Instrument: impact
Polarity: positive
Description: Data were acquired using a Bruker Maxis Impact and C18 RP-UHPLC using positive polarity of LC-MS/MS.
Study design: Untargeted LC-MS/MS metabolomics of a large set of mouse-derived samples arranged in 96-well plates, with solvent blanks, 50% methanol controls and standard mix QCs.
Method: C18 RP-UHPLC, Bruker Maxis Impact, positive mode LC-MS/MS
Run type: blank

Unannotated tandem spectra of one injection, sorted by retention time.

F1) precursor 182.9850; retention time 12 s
84.960   22; 102.946   5; 102.963   8; 114.957   10; 115.961   5; 116.972   51; 117.978   7; 118.942   7; 126.968   25; 130.946   6;
132.968   13; 148.961   100; 158.955   17

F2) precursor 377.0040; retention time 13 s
84.960   19; 140.914   13; 158.928   41; 170.927   8; 176.937   26; 186.923   25; 194.948   13; 204.933   23; 214.917   100; 222.944   14;
232.927   97; 233.931   6; 250.939   96; 252.938   6; 254.931   7; 268.951   6; 344.878   5

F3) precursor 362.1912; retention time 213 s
133.087   24; 152.057   32; 207.052   23; 218.152   22; 233.070   25; 245.069   30; 263.079   29; 359.195   23; 360.203   26; 362.194   100

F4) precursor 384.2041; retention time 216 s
89.059   5; 133.082   5; 177.109   8; 178.117   5; 262.126   6; 277.096   5; 381.193   7; 381.699   18; 382.198   6; 384.204   100

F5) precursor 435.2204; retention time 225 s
89.059   5; 103.041   6; 133.087   12; 146.040   5; 163.022   4; 168.054   4; 177.111   5; 181.064   4; 203.077   7; 207.051   4;
233.064   4; 251.082   6; 406.221   4; 435.221   100

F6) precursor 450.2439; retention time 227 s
133.087   5; 174.073   3; 177.106   4; 233.070   5; 240.110   3; 251.082   4; 419.227   3; 425.727   3; 447.235   24; 447.738   17;
448.234   10; 448.735   3; 450.244   100

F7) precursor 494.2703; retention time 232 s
89.060   3; 129.054   1; 133.087   4; 144.077   2; 166.089   1; 177.113   4; 196.085   1; 207.051   1; 218.097   1; 221.139   1;
233.068   1; 240.110   1; 251.078   1; 277.095   1; 321.122   1; 332.223   2; 437.236   1; 469.249   1; 491.262   17; 491.760   9;
492.268   4; 492.760   1; 494.270   100

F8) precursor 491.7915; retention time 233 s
89.060   71; 133.085   100; 134.090   11; 144.077   21; 166.087   12; 177.113   54; 188.101   14; 218.100   20; 240.112   19; 251.076   12;
252.090   12; 277.097   20; 303.152   12; 469.248   25; 490.238   16

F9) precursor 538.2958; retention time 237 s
89.060   3; 122.064   1; 133.085   4; 144.075   2; 166.089   2; 177.112   3; 221.133   1; 262.125   1; 277.098   1; 513.265   1;
513.779   1; 535.287   9; 535.789   6; 536.291   3; 536.792   1; 538.297   100

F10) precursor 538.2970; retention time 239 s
89.058   12; 102.062   3; 103.037   3; 133.084   12; 144.078   5; 146.092   3; 177.113   8; 221.142   2; 259.083   2; 277.100   3;
535.287   9; 535.798   9; 536.304   4; 538.296   100

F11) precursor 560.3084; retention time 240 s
89.061   2; 133.085   5; 144.076   3; 166.089   1; 174.074   1; 177.111   3; 188.103   1; 196.085   1; 221.137   1; 251.080   1;
259.084   1; 277.102   1; 315.108   1; 516.286   1; 557.296   9; 557.801   7; 558.304   3; 558.802   1; 560.309   100

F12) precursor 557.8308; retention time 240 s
89.058   50; 102.068   14; 133.085   100; 134.092   20; 144.076   19; 166.089   19; 177.110   49; 188.105   27; 221.138   24; 235.121   15;
277.098   21; 287.142   17; 297.102   17; 315.110   16; 333.122   15; 516.289   16; 556.275   14

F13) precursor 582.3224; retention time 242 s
89.059   3; 133.085   6; 144.077   3; 166.090   4; 177.113   4; 188.102   1; 210.111   1; 221.141   1; 240.112   1; 558.012   1;
579.313   10; 579.818   6; 580.315   3; 580.815   1; 582.321   100

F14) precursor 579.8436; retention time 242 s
89.061   44; 124.081   20; 133.085   100; 134.085   14; 144.076   86; 166.090   94; 177.112   71; 221.136   20; 393.209   13; 576.312   15;
578.292   23

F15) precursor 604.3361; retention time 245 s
89.060   8; 102.066   3; 124.081   2; 133.084   15; 144.076   6; 146.092   2; 155.100   2; 166.090   3; 177.110   5; 221.139   3;
399.131   2; 601.322   12; 601.832   6; 602.324   4; 604.334   100

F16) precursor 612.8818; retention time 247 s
89.061   21; 103.041   11; 124.079   6; 133.085   38; 134.086   6; 144.076   11; 177.114   28; 221.138   11; 582.835   5; 610.346   7;
611.324   100

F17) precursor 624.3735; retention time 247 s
133.086   1; 393.970   2; 413.976   1; 415.971   1; 455.987   2; 475.994   2; 477.990   4; 540.005   10; 541.011   1; 558.016   4;
622.029   100

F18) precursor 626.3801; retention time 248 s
73.028   2; 87.045   2; 89.060   8; 102.067   3; 103.040   2; 124.080   4; 131.070   2; 133.085   21; 146.092   4; 147.065   2;
155.098   2; 177.112   5; 221.138   2; 245.937   1; 332.958   1; 351.960   1; 394.970   1; 395.971   1; 415.968   2; 416.977   1;
456.993   1; 475.996   2; 476.995   2; 477.989   3; 478.993   5; 540.003   2; 541.008   10; 542.012   4; 543.010   1; 558.022   2;
559.022   4; 560.016   1; 622.036   4; 623.032   100; 623.316   2; 624.035   30

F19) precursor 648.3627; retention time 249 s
89.060   4; 133.085   7; 144.077   4; 166.089   3; 177.111   5; 178.114   1; 188.102   2; 221.136   2; 645.355   4; 645.855   6;
646.353   2; 646.855   1; 648.362   100

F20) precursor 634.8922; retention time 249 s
89.060   14; 103.039   3; 124.081   7; 133.085   33; 144.073   9; 155.098   6; 166.088   4; 177.111   13; 221.134   4; 604.331   3;
604.848   3; 632.354   5; 633.337   100

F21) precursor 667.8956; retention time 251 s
89.059   49; 102.067   14; 103.037   14; 124.080   18; 133.086   100; 144.078   37; 155.095   16; 166.090   25; 177.112   46; 622.033   24;
664.358   25; 666.340   26

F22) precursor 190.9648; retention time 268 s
75.023   12; 86.961   6; 98.998   5; 107.047   12; 108.982   22; 120.961   6; 135.044   7; 139.005   14; 144.959   9; 146.972   7;
172.957   100; 173.970   8; 174.955   46; 175.952   7

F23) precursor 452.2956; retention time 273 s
236.160   4; 288.231   51; 289.236   16; 291.244   3; 306.243   12; 450.281   8; 452.296   100

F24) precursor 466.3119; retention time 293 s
302.245   55; 303.250   12; 320.257   6; 466.312   100

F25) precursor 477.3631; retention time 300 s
250.176   100; 251.178   13; 316.261   2; 334.276   2

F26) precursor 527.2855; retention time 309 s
265.112   6; 283.118   26; 284.120   5; 301.128   40; 302.133   13; 319.075   4; 319.140   100; 320.143   24; 337.142   6; 525.268   4;
525.304   5; 527.288   12

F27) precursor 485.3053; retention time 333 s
107.082   5; 312.099   5; 483.286   23; 485.306   100

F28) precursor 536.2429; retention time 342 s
131.084   18; 132.092   13; 144.079   8; 214.157   42; 215.162   10; 232.170   4; 236.139   7; 274.171   4; 296.164   11; 355.212   9;
356.184   20; 357.188   4; 373.227   16; 374.227   7; 391.228   5; 416.201   31; 417.202   8; 476.223   75; 477.225   18; 501.267   8;
502.277   4; 533.330   5; 534.324   4; 536.242   100

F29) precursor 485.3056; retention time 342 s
251.140   4; 483.287   17; 485.305   100

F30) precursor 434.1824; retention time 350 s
85.029   2; 91.048   2; 98.974   3; 105.068   2; 107.084   22; 108.089   4; 111.042   2; 119.084   100; 120.088   16; 129.054   5;
133.099   2; 135.079   67; 136.081   9; 147.063   6; 153.030   3; 166.037   6; 175.043   5; 178.055   2; 185.010   2; 203.021   2;
233.075   4; 281.137   2; 303.117   8

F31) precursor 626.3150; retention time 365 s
266.189   2; 289.943   1; 353.953   1; 393.970   2; 394.968   2; 413.966   1; 414.980   1; 415.971   2; 416.973   1; 456.985   1;
475.995   1; 476.999   2; 477.985   1; 478.991   3; 479.991   1; 539.999   2; 541.004   11; 542.011   1; 559.013   5; 622.024   5;
623.028   100; 624.031   26

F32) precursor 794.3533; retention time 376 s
292.203   16; 352.227   10; 674.319   6; 734.328   17; 735.334   9; 794.357   100

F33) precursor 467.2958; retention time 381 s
311.186   3; 329.197   4; 465.280   22; 467.296   100

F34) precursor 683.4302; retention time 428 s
353.265   17; 354.266   4; 681.343   5; 683.431   100

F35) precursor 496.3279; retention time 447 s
493.320   4; 493.820   3; 496.329   100

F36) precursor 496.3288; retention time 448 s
313.199   2; 389.248   4; 447.288   3; 493.826   6; 496.328   100

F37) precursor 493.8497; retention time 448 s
203.114   100; 281.169   94

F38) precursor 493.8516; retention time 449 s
447.298   100

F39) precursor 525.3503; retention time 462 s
389.256   3; 447.288   3; 522.339   3; 525.349   100

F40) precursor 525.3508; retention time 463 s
175.130   1; 331.207   2; 522.336   2; 525.350   100
